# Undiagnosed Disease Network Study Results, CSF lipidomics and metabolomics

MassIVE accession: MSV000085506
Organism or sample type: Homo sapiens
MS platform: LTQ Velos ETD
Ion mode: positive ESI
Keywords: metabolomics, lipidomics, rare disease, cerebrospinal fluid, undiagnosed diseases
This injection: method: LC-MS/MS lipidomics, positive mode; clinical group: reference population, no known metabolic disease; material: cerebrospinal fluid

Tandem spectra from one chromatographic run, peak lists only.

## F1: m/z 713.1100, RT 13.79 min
mass/charge | 147.0654 | 149.0446 | 151.0413 | 207.0296 | 221.0841 | 222.0862 | 223.0809 | 239.0952 | 281.0510 | 400.9843 | 401.9843 | 402.9812 | 460.9495 | 461.9542 | 462.9499 | 534.9716 | 535.9686 | 536.9683
int | 35 | 66 | 9 | 6 | 38 | 11 | 14 | 8 | 12 | 17 | 10 | 25 | 11 | 13 | 32 | 22 | 24 | 100

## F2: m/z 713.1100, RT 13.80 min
mass/charge | 221.1022 | 222.0938 | 223.0329 | 415.0621 | 417.0918 | 467.4086 | 488.9773 | 490.0714 | 491.1390 | 537.0490 | 549.0499 | 550.0549 | 551.0624 | 622.9702 | 624.0582 | 625.0361 | 628.1219 | 654.7814
int | 17 | 4 | 4 | 7 | 7 | 6 | 6 | 11 | 23 | 6 | 7 | 10 | 27 | 7 | 13 | 100 | 4 | 3

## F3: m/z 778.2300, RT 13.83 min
mass/charge | 281.1068 | 297.0457 | 299.1034 | 355.0260 | 357.0635 | 371.0290 | 372.0906 | 373.0624 | 429.1235 | 431.1525 | 445.2025 | 447.1185 | 503.1089 | 504.1411 | 505.0829 | 521.2427 | 742.5579 | 743.1863
int | 11 | 7 | 7 | 8 | 7 | 14 | 11 | 10 | 7 | 18 | 8 | 15 | 12 | 10 | 31 | 10 | 29 | 100

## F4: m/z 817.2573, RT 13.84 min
mass/charge | 203.0739 | 264.9400 | 282.9436 | 535.4922 | 547.3056 | 557.4763 | 575.4976 | 591.3047 | 609.3321 | 799.3411
int | 1 | 3 | 100 | 28 | 3 | 29 | 7 | 2 | 1 | 2

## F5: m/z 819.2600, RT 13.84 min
mass/charge | 109.1031 | 139.1302 | 219.7525 | 246.9141 | 283.0188 | 284.0225 | 285.0229 | 293.0533 | 368.8881 | 378.0335 | 413.9764 | 429.3668 | 536.4691 | 537.4797 | 569.1294 | 732.3094 | 752.5166 | 811.1465
int | 6 | 6 | 7 | 5 | 100 | 26 | 15 | 7 | 6 | 5 | 6 | 5 | 14 | 15 | 8 | 7 | 6 | 6

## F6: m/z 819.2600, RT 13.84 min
mass/charge | 265.0201 | 266.0812 | 282.9872 | 284.1620 | 285.1481 | 375.0218 | 520.3061 | 535.5441 | 536.4495 | 537.4614 | 558.4969 | 559.5732 | 575.6959 | 577.5964 | 593.4304 | 610.5311 | 611.5562 | 801.4362
int | 4 | 2 | 100 | 25 | 7 | 3 | 1 | 14 | 23 | 11 | 21 | 6 | 2 | 3 | 1 | 5 | 2 | 8

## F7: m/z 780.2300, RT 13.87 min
mass/charge | 283.1054 | 355.9971 | 357.1389 | 372.2061 | 373.1234 | 375.0921 | 431.1393 | 433.1113 | 447.1706 | 448.1523 | 449.2106 | 504.5181 | 505.1534 | 506.1646 | 507.0895 | 743.3582 | 744.4379 | 745.1910
int | 9 | 8 | 11 | 8 | 12 | 7 | 12 | 11 | 12 | 8 | 8 | 10 | 21 | 14 | 17 | 10 | 29 | 100

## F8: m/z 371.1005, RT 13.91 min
mass/charge | 91.0570 | 149.0446 | 188.1336 | 194.2258 | 213.8432 | 237.2637 | 266.9988 | 267.2228 | 268.9776 | 281.0513 | 285.0094 | 292.3618 | 299.0623 | 339.0402 | 355.0698
int | 2 | 7 | 1 | 1 | 1 | 1 | 89 | 1 | 2 | 13 | 89 | 1 | 5 | 4 | 100

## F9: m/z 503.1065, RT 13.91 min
mass/charge | 130.9351 | 147.0656 | 149.0448 | 167.0550 | 221.0841 | 239.0953 | 253.1058 | 262.0350 | 281.0510 | 299.0617 | 312.0580 | 326.9658 | 341.0174 | 344.9767 | 359.0286 | 399.0067 | 415.0368 | 431.9180
int | 1 | 38 | 68 | 5 | 20 | 5 | 1 | 1 | 100 | 47 | 1 | 31 | 22 | 24 | 8 | 2 | 45 | 1

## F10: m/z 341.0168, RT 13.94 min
mass/charge | 95.1071 | 97.0841 | 111.1483 | 136.0725 | 157.9929 | 164.1791 | 227.1810 | 241.2015 | 242.2649 | 255.3202 | 267.1473 | 269.2094 | 284.2470 | 303.3792 | 305.3510 | 323.2803 | 324.7206 | 325.9473
int | 2 | 3 | 3 | 2 | 2 | 2 | 4 | 2 | 3 | 3 | 4 | 3 | 3 | 2 | 58 | 100 | 35 | 16

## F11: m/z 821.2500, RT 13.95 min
mass/charge | 284.1268 | 284.9925 | 371.0788 | 373.0322 | 375.1309 | 376.1412 | 377.0351 | 387.2699 | 449.9007 | 536.3314 | 558.1829 | 560.5568 | 583.1656 | 633.2123 | 718.3542 | 761.4996 | 802.5521 | 803.4578
int | 34 | 44 | 20 | 56 | 100 | 24 | 26 | 36 | 73 | 23 | 34 | 33 | 58 | 29 | 39 | 30 | 57 | 72

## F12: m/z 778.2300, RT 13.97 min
mass/charge | 281.1280 | 283.0764 | 355.0594 | 357.0904 | 371.1791 | 373.2190 | 389.0985 | 429.1389 | 430.1773 | 431.1207 | 445.1999 | 447.1260 | 503.1504 | 504.1044 | 505.1741 | 521.1675 | 741.5177 | 743.0847
int | 8 | 6 | 10 | 4 | 12 | 10 | 4 | 8 | 7 | 6 | 6 | 12 | 6 | 12 | 23 | 13 | 8 | 100

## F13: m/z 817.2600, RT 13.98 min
mass/charge | 265.0088 | 282.9882 | 478.7845 | 482.3212 | 535.4937 | 547.1701 | 557.5045 | 575.4857 | 609.4843 | 640.5122 | 743.6099 | 752.8107 | 757.0509 | 775.1888 | 778.7109 | 785.2217 | 798.5422 | 799.6623
int | 2 | 100 | 2 | 3 | 17 | 3 | 18 | 3 | 2 | 1 | 2 | 2 | 2 | 1 | 2 | 3 | 2 | 4

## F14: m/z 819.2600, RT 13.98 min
mass/charge | 266.9538 | 283.0311 | 283.9357 | 284.7819 | 374.2736 | 375.1487 | 377.3452 | 403.1772 | 480.2753 | 536.7327 | 537.5672 | 548.3320 | 576.8469 | 674.4724 | 735.0518 | 745.5366 | 762.0905 | 783.1128
int | 18 | 100 | 26 | 12 | 27 | 44 | 11 | 20 | 14 | 4 | 23 | 20 | 15 | 18 | 8 | 20 | 22 | 20

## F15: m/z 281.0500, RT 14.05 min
mass/charge | 148.9604 | 150.0209 | 151.1116 | 165.2116 | 169.1451 | 177.0994 | 203.2350 | 205.0808 | 206.1638 | 207.0735 | 220.2548 | 227.2613 | 235.1331 | 238.9214 | 245.2373 | 246.2803 | 263.2259 | 264.3189
int | 9 | 20 | 34 | 7 | 9 | 9 | 11 | 30 | 39 | 100 | 6 | 10 | 15 | 12 | 44 | 11 | 50 | 17

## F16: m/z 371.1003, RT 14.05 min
mass/charge | 91.0567 | 95.8730 | 106.0850 | 133.0853 | 149.0438 | 151.9401 | 180.9269 | 218.0353 | 253.9817 | 266.9987 | 268.2607 | 268.9785 | 281.0509 | 285.0094 | 299.0613 | 339.0388 | 340.3793 | 355.0698
int | 2 | 1 | 2 | 2 | 5 | 1 | 1 | 1 | 1 | 100 | 2 | 2 | 14 | 88 | 3 | 3 | 2 | 93

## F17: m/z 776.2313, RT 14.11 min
mass/charge | 184.0974 | 267.0106 | 281.0576 | 297.0583 | 298.9482 | 341.1058 | 355.0480 | 371.0814 | 389.1089 | 429.1605 | 445.1157 | 503.0508 | 519.1772 | 691.0286 | 739.0654 | 740.2568 | 741.2560 | 759.6688
int | 11 | 3 | 17 | 9 | 5 | 3 | 24 | 38 | 6 | 23 | 28 | 56 | 20 | 7 | 5 | 17 | 100 | 7

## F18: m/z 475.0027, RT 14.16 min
mass/charge | 169.1684 | 186.0367 | 222.1538 | 289.2297 | 290.1810 | 292.3421 | 295.6856 | 357.0093 | 392.9162 | 414.9159 | 416.4537 | 418.2818 | 419.2924 | 440.2557 | 456.4094 | 457.1808 | 458.8781 | 459.8769
int | 4 | 5 | 4 | 4 | 5 | 4 | 4 | 5 | 4 | 19 | 7 | 9 | 6 | 4 | 8 | 35 | 100 | 41

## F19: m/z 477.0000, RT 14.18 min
mass/charge | 102.1241 | 211.0586 | 332.3602 | 337.9190 | 357.1479 | 387.7245 | 459.9728 | 460.9688 | 477.0016
int | 2 | 2 | 2 | 2 | 4 | 3 | 6 | 10 | 100

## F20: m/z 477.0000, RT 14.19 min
mass/charge | 193.0128 | 291.2810 | 304.0132 | 305.3165 | 357.3217 | 407.0759 | 417.2780 | 419.0221 | 419.6940 | 421.3102 | 429.2471 | 433.1147 | 440.6992 | 441.4358 | 459.2349 | 460.1066 | 460.9969 | 462.0191
int | 2 | 3 | 3 | 5 | 5 | 3 | 15 | 3 | 5 | 4 | 5 | 11 | 4 | 8 | 100 | 42 | 16 | 14

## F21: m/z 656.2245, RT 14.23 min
mass/charge | 221.0854 | 222.9971 | 223.0638 | 225.2274 | 251.0958 | 266.9987 | 281.0511 | 285.0099 | 299.0613 | 320.2725 | 339.3364 | 341.0177 | 355.0697 | 359.0300 | 415.0404 | 429.0971 | 475.9727 | 476.9751
int | 11 | 3 | 9 | 3 | 5 | 16 | 24 | 18 | 14 | 3 | 4 | 16 | 100 | 7 | 5 | 4 | 5 | 4

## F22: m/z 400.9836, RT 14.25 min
mass/charge | 199.1349 | 200.1271 | 255.1594 | 256.1954 | 257.3033 | 299.1033 | 300.2843 | 311.3550 | 315.7191 | 339.8536 | 341.0906 | 343.1756 | 359.1947 | 382.3320 | 383.2407 | 384.2601 | 385.9362 | 392.8719
int | 23 | 18 | 19 | 30 | 19 | 40 | 100 | 48 | 22 | 15 | 48 | 89 | 16 | 37 | 97 | 15 | 64 | 32

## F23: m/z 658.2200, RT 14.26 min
mass/charge | 223.0303 | 225.0202 | 355.0912 | 355.9756 | 356.9716 | 371.0536 | 372.1127 | 373.1084 | 445.2547 | 447.0971 | 459.4113 | 573.3527 | 578.1299 | 579.0482 | 593.6322 | 595.0082 | 640.5163 | 641.5110
int | 3 | 2 | 8 | 6 | 16 | 7 | 7 | 12 | 2 | 8 | 2 | 2 | 2 | 6 | 6 | 100 | 3 | 9

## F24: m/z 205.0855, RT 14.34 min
mass/charge | 203.1981 | 205.0839
int | 53 | 100

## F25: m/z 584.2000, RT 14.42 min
mass/charge | 237.0656 | 238.0408 | 239.0599 | 311.1810 | 313.1104 | 371.0420 | 372.0594 | 373.1068 | 533.4845 | 535.0576
int | 17 | 6 | 11 | 2 | 2 | 2 | 1 | 4 | 1 | 100

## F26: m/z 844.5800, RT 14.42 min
mass/charge | 219.2577 | 311.0917 | 357.4315 | 396.1982 | 406.0098 | 497.0240 | 626.1183 | 626.7383 | 632.6572 | 660.5616 | 677.6579 | 728.7325 | 765.0250 | 781.4324 | 784.4636 | 786.4165 | 810.8262 | 824.3966
int | 17 | 17 | 20 | 20 | 24 | 19 | 100 | 49 | 20 | 21 | 11 | 38 | 19 | 17 | 15 | 16 | 22 | 53

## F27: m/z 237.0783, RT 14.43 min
mass/charge | 71.0706 | 81.0796 | 104.1034 | 105.1114 | 111.0884 | 123.1547 | 159.0071 | 159.8896 | 172.1367 | 177.1909 | 179.2165 | 180.0800 | 195.9892 | 207.1589 | 209.2091 | 218.2382 | 219.2071 | 225.0868
int | 3 | 6 | 100 | 8 | 3 | 2 | 5 | 5 | 2 | 5 | 2 | 1 | 3 | 5 | 4 | 7 | 23 | 2

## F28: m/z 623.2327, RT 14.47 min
mass/charge | 152.8458 | 214.1683 | 293.0954 | 381.2218 | 400.4774 | 533.6045 | 535.0838 | 538.0170 | 539.0065 | 563.5326 | 565.0334 | 567.3969 | 576.2324 | 576.9268 | 603.1921 | 604.1187 | 605.5106 | 615.0614
int | 8 | 8 | 10 | 7 | 10 | 22 | 12 | 9 | 19 | 16 | 12 | 10 | 21 | 100 | 10 | 7 | 14 | 22

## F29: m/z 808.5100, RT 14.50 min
mass/charge | 152.0066 | 153.0104 | 219.1741 | 220.1776 | 241.1564 | 242.1594 | 370.1733 | 371.1765 | 372.1794 | 588.3403 | 589.3438 | 590.3470 | 808.5135
int | 5 | 1 | 3 | 2 | 3 | 2 | 11 | 12 | 4 | 3 | 9 | 8 | 100

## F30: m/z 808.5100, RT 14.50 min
mass/charge | 241.1257 | 242.2044 | 243.1675 | 370.1428 | 371.1387 | 372.1305 | 588.3666 | 589.3454 | 590.3105 | 808.5081
int | 4 | 3 | 1 | 21 | 20 | 6 | 16 | 46 | 31 | 100

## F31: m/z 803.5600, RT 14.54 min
mass/charge | 203.1239 | 204.1008 | 219.1239 | 220.1363 | 221.1929 | 505.3424 | 560.4518 | 561.4108 | 562.3638 | 617.2764 | 673.2548 | 674.4907 | 729.3711 | 730.4297 | 783.9649 | 784.8167 | 785.8212 | 786.4991
int | 6 | 5 | 100 | 84 | 18 | 1 | 3 | 3 | 2 | 1 | 2 | 1 | 5 | 15 | 3 | 5 | 22 | 67

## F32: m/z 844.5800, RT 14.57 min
mass/charge | 408.3987 | 525.3105 | 581.9698 | 584.4702 | 626.2958 | 700.7814 | 715.9561 | 716.6343 | 726.4799 | 759.3146 | 786.6379 | 787.3166 | 800.9606 | 805.2997 | 808.1437 | 812.1542 | 826.6099 | 827.5465
int | 52 | 34 | 38 | 36 | 100 | 27 | 21 | 24 | 57 | 36 | 89 | 25 | 36 | 21 | 48 | 21 | 54 | 26

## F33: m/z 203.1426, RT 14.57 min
mass/charge | 69.0224 | 119.1595 | 123.1326 | 133.0753 | 135.0651 | 143.1409 | 145.1502 | 161.1843 | 161.8205 | 167.1510 | 170.1783 | 173.9913 | 175.1127 | 185.2386 | 192.9628
int | 8 | 24 | 14 | 14 | 27 | 51 | 23 | 100 | 21 | 6 | 5 | 20 | 98 | 29 | 26

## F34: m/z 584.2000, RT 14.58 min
mass/charge | 219.2068 | 237.0338 | 238.0394 | 239.0447 | 311.2065 | 313.1550 | 371.0591 | 372.2018 | 373.0618 | 533.1848 | 534.2385 | 535.1310 | 535.8965 | 567.5098
int | 2 | 18 | 7 | 12 | 2 | 2 | 2 | 1 | 5 | 2 | 9 | 100 | 1 | 2

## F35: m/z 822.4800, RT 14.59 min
mass/charge | 300.1392 | 343.2743 | 386.1737 | 518.3354 | 548.3101 | 586.4150 | 588.3719 | 604.3132 | 736.8796 | 762.2996 | 763.3427 | 764.5686 | 766.4868 | 786.3328 | 794.6382 | 803.3180 | 804.3226 | 805.6601
int | 7 | 2 | 12 | 10 | 3 | 2 | 3 | 100 | 5 | 5 | 2 | 3 | 25 | 2 | 9 | 2 | 3 | 5

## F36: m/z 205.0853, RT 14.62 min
mass/charge | 204.1464 | 205.0156 | 205.0877 | 205.1211 | 205.1481 | 205.1931
int | 100 | 13 | 6 | 17 | 63 | 7

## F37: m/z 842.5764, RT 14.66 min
mass/charge | 309.9545 | 320.9844 | 463.4563 | 464.2753 | 495.1038 | 543.0838 | 588.2837 | 699.5688 | 753.1028 | 757.0281 | 758.2727 | 782.5095 | 784.4048 | 785.2581 | 799.5431 | 804.5479 | 810.8611 | 824.4639
int | 41 | 65 | 55 | 27 | 45 | 34 | 38 | 31 | 41 | 43 | 46 | 30 | 100 | 28 | 35 | 49 | 43 | 59

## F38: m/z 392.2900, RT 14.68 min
mass/charge | 91.0973 | 94.0949 | 133.8424 | 153.1188 | 167.9433 | 322.0275 | 366.8373
int | 100 | 9 | 8 | 8 | 9 | 10 | 10

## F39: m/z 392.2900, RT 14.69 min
mass/charge | 72.0179 | 91.0527 | 113.0756 | 114.0777 | 149.0061 | 149.9841 | 167.0645 | 168.0892 | 260.2590 | 261.2095 | 262.1591 | 279.1330 | 280.1158 | 351.1200 | 356.0810 | 369.2538 | 374.3696 | 375.1912
int | 4 | 4 | 34 | 19 | 100 | 50 | 20 | 11 | 4 | 6 | 12 | 47 | 86 | 7 | 3 | 2 | 6 | 3

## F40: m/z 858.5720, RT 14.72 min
mass/charge | 604.1819 | 640.3891 | 740.4583 | 755.4626 | 770.5191 | 773.2712 | 774.2957 | 798.2831 | 799.5038 | 800.4246 | 801.3080 | 813.9545 | 820.2999 | 822.5272 | 840.2623 | 840.8970 | 841.6609 | 858.5665
int | 12 | 28 | 20 | 11 | 18 | 40 | 15 | 29 | 31 | 34 | 37 | 12 | 17 | 37 | 43 | 29 | 16 | 100

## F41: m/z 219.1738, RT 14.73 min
mass/charge | 83.0354 | 104.9466 | 109.1042 | 149.1771 | 157.1633 | 159.0564 | 160.0637 | 163.1752 | 172.1248 | 173.2023 | 178.0524 | 180.9579 | 191.0561 | 196.0469 | 202.1530 | 203.2187
int | 12 | 3 | 9 | 31 | 2 | 39 | 3 | 14 | 15 | 10 | 45 | 3 | 13 | 11 | 13 | 100

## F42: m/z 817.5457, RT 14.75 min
mass/charge | 179.1308 | 203.1829 | 219.1608 | 219.8376 | 519.8917 | 575.7319 | 576.3370 | 632.2138 | 687.7878 | 688.5074 | 732.2159 | 742.6315 | 744.2666 | 757.4607 | 759.3282 | 772.6898 | 799.6546 | 800.7416
int | 4 | 5 | 100 | 3 | 5 | 3 | 4 | 10 | 6 | 17 | 3 | 3 | 57 | 3 | 3 | 2 | 2 | 5

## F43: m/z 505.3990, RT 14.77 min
mass/charge | 283.0096 | 370.9303 | 385.2527 | 407.2071 | 408.2052 | 419.7635 | 420.9227 | 444.6858 | 445.2952 | 446.0460 | 447.2181 | 461.1646 | 469.1820 | 469.8443 | 487.3224 | 488.2830 | 489.1944 | 497.0723
int | 9 | 9 | 23 | 60 | 13 | 18 | 36 | 8 | 16 | 13 | 21 | 16 | 12 | 7 | 56 | 61 | 14 | 100

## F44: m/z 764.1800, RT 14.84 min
mass/charge | 625.0328 | 641.1007 | 655.0606 | 656.2548 | 657.0757 | 678.9957 | 699.1186 | 713.0967 | 728.4507 | 729.1473 | 730.9456 | 744.9188 | 745.7967 | 747.0353 | 748.2119
int | 2 | 1 | 1 | 3 | 13 | 1 | 1 | 2 | 2 | 13 | 2 | 2 | 5 | 100 | 1

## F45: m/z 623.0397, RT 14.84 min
mass/charge | 147.0655 | 149.0447 | 167.0558 | 221.0838 | 281.0507 | 299.0617 | 341.0178 | 400.9834 | 418.9935 | 460.9505 | 534.9692 | 545.2881 | 623.0436
int | 16 | 26 | 1 | 5 | 3 | 1 | 2 | 11 | 2 | 7 | 100 | 1 | 1

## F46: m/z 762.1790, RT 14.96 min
mass/charge | 147.0654 | 149.0447 | 221.0844 | 223.0635 | 225.0429 | 266.9988 | 281.0507 | 299.0611 | 326.9653 | 341.0173 | 355.0698 | 400.9843 | 415.0369 | 418.9958 | 460.9514 | 475.0030 | 489.0555 | 534.9695
int | 28 | 49 | 19 | 23 | 8 | 8 | 31 | 12 | 7 | 13 | 36 | 100 | 21 | 19 | 33 | 32 | 18 | 77

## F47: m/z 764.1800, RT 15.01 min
mass/charge | 147.0654 | 149.0448 | 223.0640 | 281.0507 | 355.0698 | 356.0745 | 357.0704 | 400.9844 | 401.9856 | 402.9812 | 415.0359 | 417.0352 | 420.9947 | 474.9984 | 477.0020 | 489.0525 | 491.0562 | 536.9673
int | 27 | 40 | 31 | 35 | 29 | 14 | 21 | 71 | 37 | 100 | 14 | 19 | 19 | 15 | 40 | 13 | 17 | 29

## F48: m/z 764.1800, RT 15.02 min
mass/charge | 355.1681 | 357.0860 | 371.1423 | 373.1856 | 489.0490 | 491.1382 | 505.1710 | 506.1190 | 507.1075 | 579.1378 | 580.1450 | 581.1076 | 655.1121 | 657.1841 | 713.2094 | 729.1133 | 746.4713 | 747.1778
int | 1 | 2 | 2 | 3 | 1 | 3 | 3 | 3 | 9 | 2 | 3 | 10 | 2 | 2 | 8 | 100 | 5 | 12

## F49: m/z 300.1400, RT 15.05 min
mass/charge | 81.0983 | 168.1922 | 180.0494 | 181.0306 | 212.0928 | 219.0184 | 240.8106 | 241.9920 | 244.9648 | 254.2050 | 255.0321 | 257.9055 | 258.8207 | 263.2332 | 264.0438 | 272.2348 | 282.3289 | 283.2624
int | 3 | 13 | 5 | 6 | 5 | 3 | 7 | 8 | 22 | 18 | 8 | 6 | 4 | 4 | 3 | 13 | 39 | 100

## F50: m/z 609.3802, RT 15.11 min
mass/charge | 184.2094 | 363.2975 | 415.0905 | 419.2443 | 470.4503 | 475.2708 | 484.4370 | 523.9426 | 524.7327 | 549.2048 | 550.2958 | 551.2241 | 553.3471 | 572.3633 | 573.3307 | 590.6068 | 591.5358 | 592.5983
int | 8 | 8 | 14 | 86 | 7 | 100 | 7 | 11 | 9 | 17 | 7 | 24 | 36 | 8 | 10 | 7 | 20 | 15

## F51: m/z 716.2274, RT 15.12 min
mass/charge | 147.0656 | 149.0447 | 163.0606 | 207.0323 | 221.0841 | 223.0634 | 225.0427 | 237.0791 | 266.9987 | 281.0509 | 285.0094 | 299.0614 | 311.0979 | 341.0174 | 355.0698 | 359.0282 | 371.1004 | 429.0883
int | 4 | 9 | 3 | 5 | 5 | 13 | 6 | 60 | 16 | 27 | 18 | 11 | 3 | 52 | 100 | 22 | 5 | 15

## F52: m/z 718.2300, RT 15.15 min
mass/charge | 223.0639 | 237.0790 | 238.0798 | 239.0760 | 266.9984 | 281.0509 | 282.0511 | 283.0482 | 285.0094 | 341.0171 | 342.0174 | 343.0150 | 355.0696 | 356.0701 | 357.0668 | 359.0279 | 361.0247 | 431.0868
int | 17 | 82 | 20 | 28 | 20 | 32 | 15 | 19 | 20 | 49 | 25 | 51 | 88 | 42 | 100 | 20 | 21 | 18

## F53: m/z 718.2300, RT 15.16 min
mass/charge | 297.0440 | 355.0961 | 356.1849 | 357.0591 | 371.0815 | 372.1265 | 373.0882 | 429.0842 | 430.1005 | 431.0874 | 445.0920 | 446.1128 | 447.1371 | 652.5176 | 653.1601 | 668.2516 | 669.1449 | 683.1901
int | 5 | 8 | 4 | 8 | 10 | 6 | 13 | 22 | 16 | 51 | 14 | 10 | 30 | 4 | 8 | 17 | 100 | 49

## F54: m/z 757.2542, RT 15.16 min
mass/charge | 418.3448 | 437.2866 | 457.2504 | 458.2446 | 475.1917 | 542.9426 | 620.6052 | 640.5194 | 656.0510 | 664.4492 | 696.8878 | 697.8720 | 698.9160 | 700.4728 | 701.1704 | 721.3323 | 739.3829 | 748.0311
int | 20 | 33 | 100 | 46 | 35 | 44 | 38 | 24 | 39 | 78 | 40 | 40 | 30 | 35 | 70 | 24 | 32 | 35

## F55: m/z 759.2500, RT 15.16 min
mass/charge | 339.1797 | 357.3669 | 459.3894 | 495.1883 | 537.1096 | 557.1774 | 581.9444 | 611.3646 | 629.6286 | 636.1086 | 674.3831 | 699.2494 | 701.0241 | 715.1180 | 722.4011 | 728.3491 | 740.3997 | 741.7170
int | 21 | 34 | 73 | 37 | 23 | 25 | 22 | 20 | 34 | 24 | 40 | 30 | 100 | 27 | 29 | 42 | 22 | 41

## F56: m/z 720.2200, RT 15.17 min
mass/charge | 237.0793 | 238.0794 | 239.0759 | 268.9947 | 282.0518 | 283.0486 | 287.0067 | 341.0161 | 342.0156 | 343.0146 | 344.0157 | 345.0126 | 355.0697 | 356.0702 | 357.0675 | 358.0673 | 359.0642 | 361.0258
int | 54 | 26 | 50 | 16 | 14 | 31 | 16 | 20 | 18 | 48 | 20 | 23 | 36 | 40 | 100 | 41 | 43 | 28

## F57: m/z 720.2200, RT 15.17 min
mass/charge | 357.0930 | 359.0616 | 372.3209 | 373.1035 | 375.0594 | 429.1560 | 430.0988 | 431.0637 | 432.0812 | 433.0840 | 446.1493 | 447.1251 | 448.1293 | 449.1061 | 655.1938 | 670.0385 | 671.1362 | 685.2053
int | 12 | 5 | 6 | 12 | 5 | 6 | 10 | 38 | 23 | 32 | 5 | 21 | 13 | 17 | 12 | 12 | 100 | 51

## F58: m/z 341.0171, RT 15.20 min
mass/charge | 113.0993 | 168.1757 | 201.0190 | 224.1941 | 281.2112 | 282.1139 | 283.0663 | 285.3329 | 298.9213 | 323.2446 | 324.9926 | 325.9793 | 327.1620
int | 1 | 2 | 2 | 1 | 4 | 2 | 1 | 2 | 2 | 5 | 100 | 86 | 4

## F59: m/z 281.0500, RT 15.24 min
mass/charge | 147.9328 | 149.0472 | 164.1272 | 182.1906 | 199.1874 | 204.9817 | 206.1552 | 207.1671 | 207.7860 | 221.1699 | 222.9059 | 245.2777 | 253.1456 | 255.1492 | 256.1751 | 263.1405 | 265.1907 | 266.2629
int | 5 | 4 | 4 | 4 | 10 | 16 | 22 | 100 | 15 | 31 | 14 | 16 | 15 | 30 | 6 | 86 | 13 | 8

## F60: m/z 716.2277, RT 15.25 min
mass/charge | 147.0654 | 149.0444 | 163.0604 | 207.0327 | 221.0846 | 223.0633 | 225.0430 | 237.0791 | 266.9990 | 281.0509 | 285.0094 | 299.0611 | 341.0172 | 355.0697 | 359.0282 | 371.1000 | 415.0327 | 429.0875
int | 4 | 9 | 3 | 4 | 6 | 14 | 6 | 66 | 17 | 31 | 16 | 14 | 57 | 100 | 26 | 5 | 2 | 16

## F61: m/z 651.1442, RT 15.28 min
mass/charge | 147.0652 | 149.0446 | 207.0312 | 221.0839 | 225.0428 | 239.0952 | 281.0510 | 285.0091 | 299.0616 | 341.0176 | 355.0703 | 359.0294 | 371.9306 | 400.9832 | 418.9905 | 432.4648 | 475.0022 | 518.3713
int | 31 | 56 | 11 | 100 | 22 | 14 | 14 | 11 | 13 | 46 | 24 | 15 | 6 | 56 | 7 | 6 | 33 | 6

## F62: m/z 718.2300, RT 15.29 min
mass/charge | 149.0442 | 223.0638 | 237.0788 | 238.0801 | 239.0769 | 266.9990 | 268.9952 | 281.0519 | 283.0480 | 285.0090 | 341.0169 | 342.0168 | 343.0151 | 355.0692 | 356.0697 | 357.0671 | 359.0288 | 361.0245
int | 19 | 24 | 100 | 31 | 25 | 23 | 18 | 34 | 22 | 23 | 64 | 33 | 54 | 100 | 61 | 97 | 24 | 32

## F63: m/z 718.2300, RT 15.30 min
mass/charge | 223.0501 | 355.1439 | 356.1365 | 357.0858 | 371.1785 | 372.1920 | 373.1428 | 429.1588 | 430.1071 | 431.0910 | 445.1548 | 446.1951 | 447.2180 | 521.0686 | 653.1697 | 667.5036 | 669.0605 | 683.2090
int | 4 | 12 | 6 | 8 | 9 | 5 | 13 | 24 | 19 | 48 | 12 | 9 | 27 | 7 | 14 | 7 | 100 | 51

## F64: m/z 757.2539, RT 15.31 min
mass/charge | 310.7438 | 377.4203 | 401.4935 | 437.4289 | 451.2275 | 457.0006 | 554.9766 | 569.1092 | 587.5307 | 603.4341 | 615.0870 | 640.9049 | 671.7083 | 699.2780 | 712.9548 | 722.2965 | 739.3450 | 740.6747
int | 31 | 32 | 20 | 34 | 17 | 68 | 30 | 19 | 25 | 38 | 26 | 29 | 48 | 100 | 35 | 27 | 28 | 58

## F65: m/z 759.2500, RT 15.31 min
mass/charge | 310.8804 | 313.0740 | 459.5546 | 530.5658 | 588.6783 | 594.4484 | 627.1096 | 642.4278 | 671.0217 | 673.8649 | 701.3260 | 702.2403 | 714.9313 | 717.7527 | 720.9880 | 723.0086 | 741.7710 | 742.8544
int | 16 | 13 | 46 | 13 | 61 | 54 | 17 | 20 | 36 | 42 | 100 | 57 | 72 | 16 | 23 | 13 | 55 | 26

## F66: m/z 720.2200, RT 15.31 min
mass/charge | 149.0435 | 237.0798 | 238.0786 | 239.0755 | 266.9999 | 268.9929 | 283.0475 | 285.0094 | 287.0063 | 343.0141 | 344.0118 | 345.0142 | 355.0707 | 356.0691 | 357.0668 | 358.0685 | 359.0628 | 361.0204
int | 16 | 56 | 30 | 55 | 25 | 22 | 33 | 14 | 22 | 66 | 20 | 18 | 21 | 35 | 100 | 45 | 31 | 24

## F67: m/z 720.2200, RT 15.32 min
mass/charge | 357.0497 | 372.1210 | 373.1122 | 374.1106 | 375.1053 | 429.0547 | 430.0458 | 431.0765 | 432.0869 | 433.1202 | 446.2036 | 447.1324 | 448.2090 | 449.1078 | 655.1205 | 670.3538 | 671.1570 | 685.1462
int | 10 | 9 | 14 | 6 | 6 | 9 | 9 | 34 | 19 | 29 | 10 | 20 | 13 | 13 | 10 | 24 | 100 | 47

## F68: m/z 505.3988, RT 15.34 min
mass/charge | 281.0542 | 283.1221 | 371.3798 | 393.1007 | 417.0848 | 421.0442 | 432.3248 | 445.0836 | 446.0903 | 446.8309 | 447.9148 | 462.6848 | 463.3470 | 470.0282 | 487.5021 | 488.3666 | 489.1306 | 497.1393
int | 22 | 20 | 8 | 19 | 10 | 23 | 9 | 14 | 17 | 9 | 12 | 9 | 10 | 16 | 25 | 36 | 29 | 100

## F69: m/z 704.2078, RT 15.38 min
mass/charge | 147.0655 | 149.0446 | 207.0320 | 209.0114 | 223.0634 | 225.0443 | 266.9987 | 281.0508 | 285.0092 | 297.0820 | 299.0612 | 339.0386 | 341.0171 | 355.0697 | 359.0280 | 371.1008 | 429.0879
int | 3 | 5 | 6 | 1 | 33 | 8 | 17 | 36 | 21 | 3 | 15 | 2 | 31 | 100 | 13 | 6 | 8

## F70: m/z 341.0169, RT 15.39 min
mass/charge | 95.0852 | 285.2777 | 324.9864 | 326.9666 | 341.0171
int | 1 | 1 | 17 | 1 | 100

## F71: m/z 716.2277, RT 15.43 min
mass/charge | 147.0659 | 149.0449 | 207.0308 | 221.0838 | 223.0640 | 225.0436 | 237.0791 | 266.9991 | 281.0508 | 285.0096 | 299.0615 | 324.9785 | 341.0171 | 355.0698 | 359.0279 | 370.6987 | 371.1009 | 429.0884
int | 4 | 9 | 4 | 5 | 14 | 6 | 62 | 18 | 27 | 18 | 9 | 4 | 57 | 100 | 21 | 3 | 5 | 14

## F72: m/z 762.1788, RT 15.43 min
mass/charge | 147.0655 | 149.0447 | 167.0552 | 221.0842 | 225.0428 | 239.0947 | 281.0508 | 299.0617 | 326.9671 | 341.0174 | 355.0693 | 400.9841 | 415.0357 | 418.9943 | 460.9510 | 518.9385 | 534.9694 | 549.0242
int | 19 | 31 | 2 | 12 | 2 | 2 | 4 | 2 | 2 | 2 | 1 | 12 | 2 | 2 | 22 | 1 | 100 | 2

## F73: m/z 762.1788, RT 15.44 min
mass/charge | 622.9961 | 639.0471 | 655.0319 | 655.7935 | 697.0154 | 711.0743 | 727.0090 | 729.1300 | 742.9548 | 743.5996 | 744.9903 | 745.8083
int | 8 | 6 | 39 | 2 | 3 | 13 | 21 | 2 | 1 | 4 | 100 | 4

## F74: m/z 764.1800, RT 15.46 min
mass/charge | 136.8935 | 147.0658 | 149.0448 | 185.1588 | 221.0833 | 244.8801 | 320.0902 | 336.3270 | 392.2100 | 461.9488 | 462.9458 | 534.9711 | 535.9695 | 536.9672 | 616.2951 | 669.5635 | 736.8567 | 746.4082
int | 4 | 22 | 32 | 4 | 10 | 4 | 5 | 5 | 5 | 11 | 15 | 26 | 22 | 100 | 5 | 6 | 5 | 6
